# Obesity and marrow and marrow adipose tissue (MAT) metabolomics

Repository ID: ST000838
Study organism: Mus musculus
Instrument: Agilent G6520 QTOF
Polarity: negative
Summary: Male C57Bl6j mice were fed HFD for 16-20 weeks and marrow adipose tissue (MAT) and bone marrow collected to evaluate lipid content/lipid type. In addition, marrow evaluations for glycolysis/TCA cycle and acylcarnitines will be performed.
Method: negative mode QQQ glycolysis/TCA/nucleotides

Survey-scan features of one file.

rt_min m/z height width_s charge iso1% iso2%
8.81 119.035 6.5e2 27 - - -
8.83 253.221 4.8e2 8 - - -
8.83 370.870 4.4e2 16 - - -
8.83 174.958 4.0e2 8 - - -
8.83 266.803 3.7e2 12 - - -
8.85 402.995 5.5e2 23 - - -
8.85 347.088 4.7e2 15 - - -
8.86 263.054 3.9e2 9 - - -
8.88 194.906 7.5e2 63 - - -
8.88 621.315 6.2e2 16 - - -
8.89 356.995 4.5e2 17 - - -
8.89 253.019 4.1e2 16 - - -
8.89 155.865 3.7e2 30 - - -
8.91 285.099 3.8e2 11 - - -
8.93 330.974 4.0e2 12 - - -
8.94 388.136 5.6e2 37 - - -
8.94 290.908 4.9e2 6 - - -
8.96 421.226 3.4e2 13 - - -
8.98 59.014 5.3e2 14 - - -
8.99 250.984 6.4e2 7 - - -
8.99 209.935 6.3e2 81 - - -
9.01 193.054 3.9e2 14 - - -
9.01 317.095 3.5e2 7 - - -
9.03 336.900 8.7e2 62 - - -
9.03 241.217 5.6e2 17 - - -
9.03 403.000 4.2e2 8 - - -
9.06 272.883 5.0e2 7 - - -
9.08 150.887 7.7e2 76 - - -
9.08 326.021 6.3e2 36 - - -
9.11 311.910 4.3e2 9 - - -
9.11 154.879 4.0e2 8 - - -
9.13 269.248 7.7e2 101 - - -
9.13 316.066 7.2e2 18 - - -
9.13 176.045 6.0e2 30 - - -
9.16 168.991 6.0e2 6 - - -
9.16 171.139 5.9e2 46 - - -
9.19 253.220 6.3e2 10 - - -
9.19 116.072 6.0e2 20 - - -
9.19 347.087 4.7e2 29 - - -
9.21 312.911 5.7e2 12 - - -
9.21 486.250 5.1e2 31 - - -
9.23 164.838 7.5e2 6 - - -
9.23 389.124 5.4e2 18 - - -
9.24 172.841 4.6e2 17 - - -
9.24 282.255 4.0e2 10 - - -
9.26 168.989 8.6e2 30 - - -
9.26 329.095 6.4e2 70 - - -
9.26 370.873 3.5e2 7 - - -
9.28 621.321 6.7e2 80 - - -
9.28 208.069 4.7e2 10 - - -
9.31 316.067 7.0e2 5 - - -
9.31 119.037 5.5e2 11 - - -
9.31 331.101 4.5e2 10 - - -
9.33 329.097 6.1e2 25 - - -
9.33 59.014 4.1e2 14 - - -
9.34 266.805 5.8e2 30 - - -
9.34 250.040 4.7e2 14 - - -
9.34 288.066 4.4e2 7 - - -
9.38 176.047 7.4e2 14 - - -
9.38 304.063 5.8e2 24 - - -
9.38 317.096 4.2e2 6 - - -
9.38 396.866 4.0e2 20 - - -
9.41 388.134 7.1e2 7 - - -
9.41 198.953 4.9e2 18 - - -
9.43 282.250 3.9e2 9 - - -
9.43 488.279 3.6e2 8 - - -
9.44 279.234 8.0e2 59 - - -
9.44 348.869 4.6e2 13 - - -
9.44 311.172 3.8e2 11 - - -
9.46 173.958 5.5e2 40 - - -
9.46 403.000 3.7e2 9 - - -
9.48 250.979 6.0e2 19 - - -
9.48 270.802 5.6e2 8 - - -
9.48 370.870 3.7e2 22 - - -
9.51 276.051 6.4e2 42 - - -
9.51 356.993 4.8e2 20 - - -
9.51 119.035 4.7e2 6 - - -
9.51 372.139 3.9e2 8 - - -
9.53 270.899 4.2e2 31 - - -
9.54 266.801 4.1e2 7 - - -
9.56 155.867 5.8e2 12 - - -
9.56 329.092 5.6e2 24 - - -
9.56 388.131 4.6e2 20 - - -
9.57 116.072 6.6e2 14 - - -
9.57 289.910 5.0e2 42 - - -
9.59 176.044 5.4e2 12 - - -
9.61 94.925 7.6e2 93 - - -
9.61 270.798 6.7e2 67 - - -
9.61 402.995 4.7e2 13 - - -
9.62 389.124 3.9e2 14 - - -
9.62 502.252 3.7e2 21 - - -
9.64 312.907 8.5e2 39 - - -
9.66 585.343 6.5e2 83 - - -
9.66 347.088 5.4e2 25 - - -
9.66 198.953 5.3e2 15 - - -
9.66 326.027 5.2e2 8 - - -
9.67 489.284 5.6e2 16 - - -
9.67 330.922 4.7e2 4 - - -
9.67 529.284 4.1e2 17 - - -
9.71 503.271 4.2e2 10 - - -
9.74 268.799 7.1e2 9 - - -
9.76 331.109 4.7e2 8 - - -
9.79 282.254 5.0e2 20 - - -
9.79 198.956 4.4e2 5 - - -
9.79 155.864 4.2e2 5 - - -
9.81 270.798 6.3e2 45 - - -
9.82 241.218 7.3e2 75 - - -
9.82 326.020 6.8e2 18 - - -
9.82 176.047 6.4e2 7 - - -
9.82 317.096 4.6e2 16 - - -
9.86 346.879 6.7e2 13 - - -
9.86 174.955 5.3e2 52 - - -
9.89 276.051 7.0e2 19 - - -
9.89 489.272 5.0e2 9 - - -
9.89 370.872 4.3e2 12 - - -
9.89 372.133 4.1e2 12 - - -
9.89 380.978 3.7e2 8 - - -
9.91 266.806 5.6e2 16 - - -
9.91 370.864 5.0e2 14 - - -
9.92 488.264 4.0e2 8 - - -
9.94 250.980 5.9e2 14 - - -
9.94 253.217 5.8e2 18 - - -
9.94 257.932 5.0e2 19 - - -
9.96 194.905 6.1e2 30 - - -
9.97 501.263 4.0e2 8 - - -
9.99 330.922 5.5e2 10 - - -
10.01 502.255 3.9e2 8 - - -
10.01 155.866 3.8e2 9 - - -
10.04 331.102 5.9e2 20 - - -
10.06 341.032 7.3e2 85 - - -
10.06 266.802 5.5e2 7 - - -
10.07 329.095 6.9e2 22 - - -
10.07 317.096 5.5e2 8 - - -
10.09 253.022 4.9e2 9 - - -
10.11 337.899 3.5e2 12 - - -
10.12 489.273 5.0e2 10 - - -
10.12 331.101 4.3e2 5 - - -
10.14 326.024 5.0e2 21 - - -
10.14 367.067 4.6e2 20 - - -
10.14 289.905 3.8e2 7 - - -
10.16 227.200 8.6e2 17 - - -
10.16 172.840 4.5e2 6 - - -
10.17 402.999 5.8e2 34 - - -
10.22 209.933 7.6e2 8 - - -
10.22 311.907 3.4e2 20 - - -
10.24 276.051 7.6e2 15 - - -
10.24 141.017 7.6e2 62 - - -
10.24 288.069 6.0e2 84 - - -
10.24 171.138 4.3e2 36 - - -
10.27 250.981 6.4e2 43 - - -
10.29 279.232 7.6e2 26 - - -
10.29 250.033 6.7e2 9 - - -
10.29 515.286 5.5e2 4 - - -
10.29 330.920 4.9e2 13 - - -
10.29 501.261 4.7e2 20 - - -
10.29 348.874 3.6e2 11 - - -
10.30 268.800 6.2e2 33 - - -
10.30 340.037 4.0e2 13 - - -
10.32 331.103 6.5e2 18 - - -
10.32 529.293 6.1e2 21 - - -
10.32 194.907 6.0e2 19 - - -
10.34 347.087 7.1e2 7 - - -
10.34 253.216 6.9e2 12 - - -
10.34 389.122 4.7e2 18 - - -
10.37 326.021 7.5e2 13 - - -
10.37 59.014 4.9e2 23 - - -
10.37 318.064 3.6e2 8 - - -
10.39 304.062 6.0e2 64 - - -
10.39 503.273 5.3e2 10 - - -
10.40 152.883 8.0e2 31 - - -
10.40 513.287 3.5e2 8 - - -
10.42 367.070 4.5e2 14 - - -
10.44 370.870 7.6e2 20 - - -
10.44 347.092 5.8e2 24 - - -
10.44 388.132 5.6e2 22 - - -
10.45 341.037 6.3e2 12 - - -
10.45 326.026 5.9e2 8 - - -
10.45 515.280 5.1e2 8 - - -
10.47 174.955 6.3e2 41 - - -
10.49 270.896 4.8e2 7 - - -
10.50 194.905 6.4e2 13 - - -
10.50 155.866 3.7e2 20 - - -
10.52 276.052 8.3e2 9 - - -
10.52 366.887 7.2e2 95 - - -
10.52 517.267 4.4e2 10 - - -
10.54 472.244 5.3e2 7 - - -
10.55 461.270 7.8e2 40 - - -
10.55 388.137 6.3e2 15 - - -
10.55 502.259 5.5e2 16 - - -
10.57 489.274 7.0e2 9 - - -
10.59 331.099 6.4e2 7 - - -
10.60 326.020 6.2e2 15 - - -
10.60 529.286 4.5e2 18 - - -
10.60 317.096 4.3e2 9 - - -
10.60 471.945 3.9e2 13 - - -
10.65 155.866 3.5e2 17 - - -
10.67 268.804 5.4e2 7 - - -
10.67 515.282 5.0e2 19 - - -
10.67 253.217 4.9e2 41 - - -
10.69 279.235 7.7e2 13 - - -
